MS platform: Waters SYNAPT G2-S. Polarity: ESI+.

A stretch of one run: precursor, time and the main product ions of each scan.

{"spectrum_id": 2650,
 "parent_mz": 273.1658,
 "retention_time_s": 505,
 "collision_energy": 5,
 "mass": [63.0201, 68.0532, 80.0964, 84.1167, 88.0907, 102.8837, 105.1071, 125.0387, 126.8984, 132.8991, 142.0135, 150.0685, 151.1616, 152.0575, 157.0394, 174.8730, 177.9207, 183.0036, 186.0269, 190.8564, 200.7930, 215.2493, 238.8266, 242.1183, 253.9305, 254.7404, 265.8903, 273.1642],
 "height": [18, 29, 9, 11, 12, 10, 21, 22, 22, 13, 22, 11, 10, 14, 44, 24, 18, 12, 86, 18, 10, 9, 81, 16, 16, 32, 26, 100]}

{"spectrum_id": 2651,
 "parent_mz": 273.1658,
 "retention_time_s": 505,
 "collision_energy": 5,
 "mass": [129.0173, 129.8678, 160.8057, 163.0614, 214.0511, 228.0015, 231.9058, 235.0510, 257.2283, 258.8417, 262.9002],
 "height": [22, 22, 20, 39, 62, 15, 17, 17, 22, 36, 100]}

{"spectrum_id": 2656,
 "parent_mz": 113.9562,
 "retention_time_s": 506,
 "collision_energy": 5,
 "mass": [59.0644, 75.9043, 76.9992, 77.0301],
 "height": [100, 62, 52, 48]}

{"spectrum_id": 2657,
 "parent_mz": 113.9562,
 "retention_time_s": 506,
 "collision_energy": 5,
 "mass": [73.1211, 81.5959, 84.1946, 94.1977, 94.8315],
 "height": [37, 43, 51, 28, 100]}

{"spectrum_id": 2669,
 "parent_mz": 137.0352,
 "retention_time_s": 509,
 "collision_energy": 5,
 "mass": [65.9517, 80.0714, 90.9445, 96.9523, 118.0209, 134.9949, 137.0351],
 "height": [22, 70, 66, 23, 60, 19, 100]}

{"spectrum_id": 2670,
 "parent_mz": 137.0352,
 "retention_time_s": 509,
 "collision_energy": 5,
 "mass": [73.0832, 96.9523, 96.9555, 97.0340, 98.9533, 98.9566, 104.8912, 133.8362, 137.0374],
 "height": [28, 45, 100, 45, 36, 36, 24, 23, 21]}

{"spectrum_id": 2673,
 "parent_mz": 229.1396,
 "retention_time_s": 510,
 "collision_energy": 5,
 "mass": [86.0213, 118.1147, 150.9094, 169.8644, 188.9577, 190.9274, 201.0414, 229.1376],
 "height": [100, 29, 94, 37, 31, 33, 39, 98]}

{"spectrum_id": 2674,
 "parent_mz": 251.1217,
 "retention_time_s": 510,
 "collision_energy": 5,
 "mass": [88.0144, 150.9736, 193.0944, 199.0149, 210.9825],
 "height": [77, 85, 100, 96, 62]}

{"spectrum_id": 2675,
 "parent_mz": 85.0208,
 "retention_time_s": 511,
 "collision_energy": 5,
 "mass": [76.2978, 83.0130],
 "height": [61, 100]}

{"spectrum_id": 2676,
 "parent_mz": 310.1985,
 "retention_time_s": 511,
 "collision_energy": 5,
 "mass": [107.0017, 109.0078, 251.1207, 251.1269, 252.1272, 252.1322, 252.8909, 266.1278, 271.9567, 310.1955],
 "height": [12, 20, 80, 100, 13, 17, 21, 13, 12, 54]}

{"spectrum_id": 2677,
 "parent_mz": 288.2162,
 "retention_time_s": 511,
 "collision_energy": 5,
 "mass": [85.0208, 127.1044, 144.0947, 229.1396, 230.1424, 288.2163],
 "height": [6, 1, 1, 6, 1, 100]}

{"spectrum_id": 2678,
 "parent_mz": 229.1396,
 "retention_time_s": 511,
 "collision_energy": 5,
 "mass": [72.9293, 84.9710, 85.0202, 85.0949, 106.0582, 229.1387],
 "height": [26, 21, 100, 18, 18, 10]}

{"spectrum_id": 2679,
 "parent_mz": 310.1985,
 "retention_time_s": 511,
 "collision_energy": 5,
 "mass": [207.1154, 219.8622, 251.1211, 251.1263, 252.1263, 253.1289, 294.0307, 310.2005],
 "height": [7, 7, 100, 72, 9, 15, 6, 71]}

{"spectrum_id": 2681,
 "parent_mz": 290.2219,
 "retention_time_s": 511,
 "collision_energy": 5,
 "mass": [85.0211, 86.0237, 87.0257, 128.1089, 212.9243, 229.1381, 230.1418, 288.2201, 290.2216],
 "height": [16, 8, 2, 3, 2, 2, 19, 2, 100]}

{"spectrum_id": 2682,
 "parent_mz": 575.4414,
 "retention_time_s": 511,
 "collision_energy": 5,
 "mass": [229.1372, 288.2163, 289.2188, 575.4426],
 "height": [7, 100, 14, 38]}

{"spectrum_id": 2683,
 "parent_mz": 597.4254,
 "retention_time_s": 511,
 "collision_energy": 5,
 "mass": [125.0166, 248.7674, 251.1221, 251.2973, 252.1258, 253.7304, 310.1987, 311.2037, 312.1987, 312.2086, 469.9155, 494.1467, 499.2487, 540.7627, 597.4264],
 "height": [6, 7, 75, 4, 15, 6, 100, 10, 6, 5, 6, 5, 5, 7, 81]}

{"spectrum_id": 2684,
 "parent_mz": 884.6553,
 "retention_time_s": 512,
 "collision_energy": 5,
 "mass": [251.1205, 252.1256, 290.8180, 310.1998, 311.1944, 311.2028, 498.3997, 548.6886, 597.4210, 598.1742, 598.4154, 598.4288, 649.5501, 817.9498, 838.3471, 884.6523],
 "height": [65, 6, 4, 84, 9, 24, 9, 4, 44, 4, 5, 13, 7, 4, 9, 100]}

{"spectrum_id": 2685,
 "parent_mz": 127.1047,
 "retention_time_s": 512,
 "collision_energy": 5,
 "mass": [60.0661, 67.9288, 118.1254],
 "height": [77, 73, 100]}

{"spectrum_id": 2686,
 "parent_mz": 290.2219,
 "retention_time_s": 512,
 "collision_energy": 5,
 "mass": [60.0737, 85.0208, 86.0244, 127.1034, 128.1073, 144.0944, 229.1393, 230.1422, 231.1451, 290.2218],
 "height": [2, 17, 9, 2, 2, 2, 5, 15, 2, 100]}

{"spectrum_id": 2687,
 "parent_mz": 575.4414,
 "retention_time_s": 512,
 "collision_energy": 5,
 "mass": [288.2157, 289.2187, 575.4429],
 "height": [100, 18, 32]}

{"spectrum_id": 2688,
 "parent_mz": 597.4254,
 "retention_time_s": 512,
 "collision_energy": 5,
 "mass": [107.0041, 122.0865, 166.0757, 251.1219, 252.1250, 309.1882, 310.1988, 310.7751, 311.0806, 311.2013, 311.2090, 323.0451, 328.8012, 597.4270],
 "height": [6, 5, 6, 100, 17, 5, 99, 6, 5, 21, 14, 9, 6, 79]}

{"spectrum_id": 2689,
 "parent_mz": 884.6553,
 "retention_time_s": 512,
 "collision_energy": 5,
 "mass": [251.1226, 252.1230, 252.1318, 310.1988, 311.2006, 597.4252, 598.4331, 884.6451, 884.6571],
 "height": [80, 4, 4, 100, 25, 26, 21, 34, 83]}

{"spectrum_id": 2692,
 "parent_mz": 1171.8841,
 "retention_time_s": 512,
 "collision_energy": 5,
 "mass": [75.9831, 251.1192, 302.2330, 310.1998, 311.2013, 341.2448, 350.7815, 418.0192, 453.3016, 468.4805, 523.1049, 597.4233, 597.4327, 598.4313, 812.4144, 819.4067, 884.6541, 885.6701, 886.6769, 940.2934, 946.6216, 962.6105, 963.6072, 986.6234, 1092.5267, 1116.7238, 1171.8749, 1171.8969],
 "height": [13, 43, 14, 100, 29, 13, 15, 9, 9, 11, 9, 61, 29, 24, 13, 11, 93, 18, 11, 15, 21, 17, 19, 9, 18, 17, 64, 92]}

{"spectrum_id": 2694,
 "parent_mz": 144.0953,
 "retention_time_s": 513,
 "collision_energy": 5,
 "mass": [84.0730, 144.0927, 144.0992],
 "height": [61, 78, 100]}

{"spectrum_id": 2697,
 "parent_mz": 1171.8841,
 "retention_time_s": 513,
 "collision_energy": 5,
 "mass": [251.1187, 296.0779, 310.1926, 310.1992, 311.1900, 311.2012, 471.6748, 568.4335, 597.2246, 597.4248, 598.4152, 600.4374, 612.2457, 640.8242, 698.9935, 831.7129, 884.6532, 885.6332, 885.6508, 896.5203, 940.5448, 943.7817, 1031.7145, 1073.3580, 1084.3510, 1086.4634, 1171.8724, 1171.8931],
 "height": [44, 9, 24, 70, 7, 26, 15, 17, 10, 65, 9, 6, 8, 9, 8, 7, 41, 11, 17, 7, 8, 7, 12, 15, 19, 7, 100, 70]}

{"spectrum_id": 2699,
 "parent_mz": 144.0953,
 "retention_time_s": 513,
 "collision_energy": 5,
 "mass": [84.0725, 85.0205, 122.0133, 129.0718, 144.0972],
 "height": [23, 58, 27, 36, 100]}

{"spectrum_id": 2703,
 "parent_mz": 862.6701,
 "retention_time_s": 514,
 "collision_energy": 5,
 "mass": [69.0323, 124.0525, 145.0978, 204.7882, 264.2675, 266.0931, 272.2276, 288.2144, 288.7755, 289.0725, 289.2256, 303.7615, 309.2920, 419.3997, 422.3906, 448.2762, 560.8223, 574.9475, 575.4392, 576.4473, 577.2191, 577.4502, 693.2787, 790.7250, 806.5498, 851.2702, 853.3395, 862.6702],
 "height": [5, 4, 5, 9, 10, 16, 6, 100, 5, 5, 10, 5, 6, 6, 5, 5, 6, 6, 30, 13, 6, 4, 6, 9, 5, 5, 7, 38]}

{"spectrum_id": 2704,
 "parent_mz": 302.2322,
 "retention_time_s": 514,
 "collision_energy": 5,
 "mass": [99.0361, 170.1702, 243.1579, 302.2338],
 "height": [16, 4, 4, 100]}

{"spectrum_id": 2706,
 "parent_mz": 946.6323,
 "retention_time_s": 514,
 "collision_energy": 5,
 "mass": [237.1341, 262.2734, 372.1707, 372.7326, 377.1092, 404.0061, 427.2362, 458.0407, 470.2885, 479.0447, 482.9041, 496.8224, 518.7825, 557.2051, 623.3644, 646.7841, 657.7153, 659.3920, 659.4092, 686.1395, 698.3243, 807.2805, 810.4388, 835.5384, 858.2399, 868.3031, 890.7047, 946.6357],
 "height": [7, 4, 37, 19, 4, 5, 7, 16, 4, 6, 10, 6, 8, 5, 6, 15, 4, 7, 39, 4, 13, 10, 6, 8, 5, 4, 6, 100]}

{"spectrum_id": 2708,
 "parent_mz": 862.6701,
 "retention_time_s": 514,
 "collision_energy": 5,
 "mass": [229.1416, 278.9994, 288.2169, 289.2226, 330.2343, 342.2188, 372.1761, 401.1074, 492.9886, 524.2062, 537.6122, 540.1237, 553.5476, 555.6633, 575.4365, 575.4475, 576.4568, 610.0457, 658.6431, 659.4036, 671.7497, 671.8851, 862.6624],
 "height": [17, 8, 100, 10, 6, 57, 19, 7, 5, 5, 20, 5, 7, 17, 21, 17, 11, 6, 5, 7, 18, 7, 43]}

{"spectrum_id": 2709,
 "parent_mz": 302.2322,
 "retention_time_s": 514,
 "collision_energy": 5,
 "mass": [99.0346, 243.1604, 302.2334],
 "height": [22, 13, 100]}

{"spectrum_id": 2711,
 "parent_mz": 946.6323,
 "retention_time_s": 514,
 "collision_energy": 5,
 "mass": [297.9542, 313.0945, 317.0782, 372.1725, 373.1746, 416.3981, 476.1718, 484.1069, 510.6118, 516.2896, 520.4207, 531.2108, 532.5046, 588.3678, 592.0266, 606.5748, 659.3979, 659.4119, 660.3860, 661.4012, 696.1761, 726.2538, 816.5801, 845.4124, 946.6249],
 "height": [4, 12, 6, 20, 12, 23, 3, 4, 11, 20, 3, 11, 5, 11, 11, 4, 11, 11, 5, 11, 5, 5, 6, 9, 100]}

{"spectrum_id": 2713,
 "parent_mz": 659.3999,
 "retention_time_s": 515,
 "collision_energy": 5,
 "mass": [69.9312, 74.0902, 131.9405, 137.1755, 181.1459, 226.0453, 243.0158, 276.0273, 284.3440, 306.1481, 321.1543, 326.9973, 365.2307, 376.1924, 397.8355, 401.2564, 419.0774, 456.0717, 498.5680, 501.2411, 521.5524, 521.8246, 558.8302, 593.0961, 618.3781, 625.6186, 629.6301, 659.4000],
 "height": [16, 15, 19, 27, 60, 20, 30, 15, 22, 16, 27, 74, 15, 24, 15, 18, 15, 23, 16, 26, 38, 21, 19, 16, 16, 24, 16, 100]}

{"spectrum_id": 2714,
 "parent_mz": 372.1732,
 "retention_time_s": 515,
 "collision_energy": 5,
 "mass": [100.9149, 124.0907, 168.9726, 215.8960, 245.7995, 247.8909, 276.8450, 303.8187, 313.0969, 342.3967, 361.0920, 372.1748],
 "height": [63, 25, 43, 47, 26, 21, 22, 46, 100, 25, 44, 99]}

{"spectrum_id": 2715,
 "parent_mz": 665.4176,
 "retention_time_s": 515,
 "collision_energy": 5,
 "mass": [100.0385, 139.9184, 310.1990, 378.1832, 381.9637, 386.0401, 397.8489, 408.7674, 454.7268, 472.9242, 479.0443, 554.5457, 575.4351, 579.1323, 597.4000, 634.3757, 653.2214, 665.4137],
 "height": [12, 21, 34, 41, 11, 11, 17, 100, 21, 10, 8, 15, 15, 21, 9, 12, 14, 96]}

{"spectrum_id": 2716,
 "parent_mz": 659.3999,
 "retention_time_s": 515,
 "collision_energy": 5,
 "mass": [168.9754, 183.0605, 191.8315, 313.0944, 326.1566, 357.7548, 371.1426, 372.1714, 373.1762, 376.8115, 524.9195, 582.9399, 638.5759, 659.4012],
 "height": [13, 22, 24, 49, 10, 10, 12, 48, 59, 26, 12, 47, 10, 100]}

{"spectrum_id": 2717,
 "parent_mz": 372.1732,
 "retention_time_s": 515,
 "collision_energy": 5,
 "mass": [102.9940, 165.1093, 168.9783, 234.1497, 260.8134, 271.0800, 313.0936, 355.8649, 357.1689, 372.1738],
 "height": [39, 21, 25, 18, 38, 100, 35, 19, 24, 85]}

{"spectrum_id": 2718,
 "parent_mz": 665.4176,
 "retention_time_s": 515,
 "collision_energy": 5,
 "mass": [251.1185, 252.1226, 310.2039, 379.1573, 381.1201, 631.8645, 634.2236, 665.4225],
 "height": [16, 12, 18, 18, 12, 16, 14, 100]}

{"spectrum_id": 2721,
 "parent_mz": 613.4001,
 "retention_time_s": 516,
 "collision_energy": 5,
 "mass": [59.9754, 90.9237, 230.0224, 246.8785, 267.0987, 281.1291, 294.8328, 326.1846, 328.1722, 362.3390, 385.3334, 408.0342, 453.5435, 482.6725, 482.8006, 501.1348, 527.0451, 529.6726, 529.8264, 557.0811, 561.0524, 569.1021, 572.4058, 596.9294, 605.9457, 607.3018, 608.8380, 613.3990],
 "height": [17, 46, 43, 18, 37, 32, 18, 39, 25, 17, 19, 16, 31, 36, 40, 15, 47, 18, 100, 21, 67, 21, 19, 28, 22, 24, 27, 83]}

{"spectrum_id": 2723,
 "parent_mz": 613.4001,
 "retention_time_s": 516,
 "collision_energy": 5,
 "mass": [267.0951, 317.0274, 326.1692, 328.1741, 342.1522, 383.6608, 409.6581, 419.8562, 429.3991, 439.1646, 456.5444, 499.0076, 522.3231, 535.3568, 551.9300],
 "height": [45, 41, 61, 100, 38, 27, 76, 48, 25, 28, 24, 59, 73, 41, 21]}

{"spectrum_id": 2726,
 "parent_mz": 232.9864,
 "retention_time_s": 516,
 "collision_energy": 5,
 "mass": [74.0636, 90.9883, 93.8966, 101.0598, 103.0236, 108.9954, 125.8601, 135.0115, 144.8715, 159.0656, 162.9751, 170.9917, 171.0786, 173.8986, 182.8913, 188.8111, 196.8611, 199.1025, 204.0784, 215.7559, 224.1694, 232.9858],
 "height": [15, 22, 15, 21, 14, 11, 10, 33, 21, 29, 13, 33, 17, 11, 14, 12, 13, 19, 17, 17, 17, 100]}

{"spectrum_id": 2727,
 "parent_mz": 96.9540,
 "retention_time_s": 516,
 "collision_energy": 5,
 "mass": [53.9873, 54.2014, 70.2099, 92.7143],
 "height": [26, 18, 17, 100]}

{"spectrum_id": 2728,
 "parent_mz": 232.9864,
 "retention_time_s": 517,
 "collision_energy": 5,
 "mass": [62.9923, 90.9904, 108.9997, 131.0458, 157.8859, 170.9918, 171.9933, 189.0900, 221.0410],
 "height": [19, 20, 39, 68, 23, 100, 14, 26, 13]}

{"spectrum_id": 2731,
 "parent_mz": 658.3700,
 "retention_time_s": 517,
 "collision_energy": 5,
 "mass": [84.9171, 119.9263, 166.0786, 189.8222, 295.8343, 347.4095, 347.8141, 366.4340, 371.1433, 385.6668, 391.9547, 421.0657, 423.7608, 424.1207, 428.3615, 466.5288, 470.0013, 522.1473, 525.7714, 550.0594, 578.9312, 625.9117, 627.7752, 635.3690, 644.5586, 647.7260, 658.3608, 658.3740],
 "height": [37, 28, 31, 68, 66, 100, 41, 49, 76, 75, 45, 46, 32, 69, 31, 33, 43, 42, 77, 57, 31, 31, 49, 32, 28, 41, 98, 97]}

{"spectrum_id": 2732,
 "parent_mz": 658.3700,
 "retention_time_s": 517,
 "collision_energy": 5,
 "mass": [57.0189, 140.1767, 225.9259, 229.7340, 245.0344, 245.2807, 246.0287, 265.7480, 295.8489, 310.2046, 313.0929, 321.8343, 371.1383, 372.1500, 373.2610, 374.1581, 431.1263, 433.3167, 493.7738, 510.9919, 521.6957, 542.5035, 546.1868, 556.9483, 563.5482, 589.8429, 632.5771, 658.3710],
 "height": [15, 21, 96, 27, 49, 19, 21, 26, 60, 15, 22, 30, 19, 17, 19, 21, 16, 24, 32, 24, 21, 36, 20, 16, 17, 21, 17, 100]}

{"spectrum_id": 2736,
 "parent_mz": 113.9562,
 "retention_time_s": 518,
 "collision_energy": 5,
 "mass": [55.3125, 58.8744, 60.2790, 62.3982, 63.7432, 66.4711, 71.3696, 72.7530, 72.9893, 73.0819, 85.3552, 86.3110, 101.5276, 106.9565],
 "height": [31, 30, 18, 32, 17, 36, 62, 26, 100, 43, 26, 27, 25, 20]}

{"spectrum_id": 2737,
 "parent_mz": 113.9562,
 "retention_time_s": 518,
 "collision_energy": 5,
 "mass": [102.9474, 103.5975],
 "height": [23, 100]}

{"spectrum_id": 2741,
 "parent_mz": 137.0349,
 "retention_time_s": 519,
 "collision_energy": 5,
 "mass": [61.9135, 62.9707, 85.0214, 92.1207, 96.9540, 99.0071, 130.9480, 137.0356],
 "height": [85, 43, 49, 49, 100, 69, 94, 88]}

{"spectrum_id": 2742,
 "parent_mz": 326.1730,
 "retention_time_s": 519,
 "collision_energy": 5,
 "mass": [91.9321, 103.8496, 165.0632, 184.8593, 196.0305, 200.8302, 211.0929, 224.1663, 265.1590, 269.0919, 284.3282, 305.6816],
 "height": [84, 66, 39, 42, 42, 61, 79, 37, 47, 100, 68, 53]}

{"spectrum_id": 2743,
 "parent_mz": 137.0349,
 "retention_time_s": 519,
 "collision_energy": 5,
 "mass": [96.9557, 98.9533, 108.0728, 123.0624, 137.0342],
 "height": [100, 100, 38, 79, 95]}

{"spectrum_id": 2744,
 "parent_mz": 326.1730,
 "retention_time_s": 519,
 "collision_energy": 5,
 "mass": [51.9925, 139.9835, 209.8692, 217.2123, 225.1237, 234.8623, 267.0951, 286.0187, 287.1214, 317.2494],
 "height": [44, 29, 23, 25, 34, 77, 38, 55, 100, 32]}
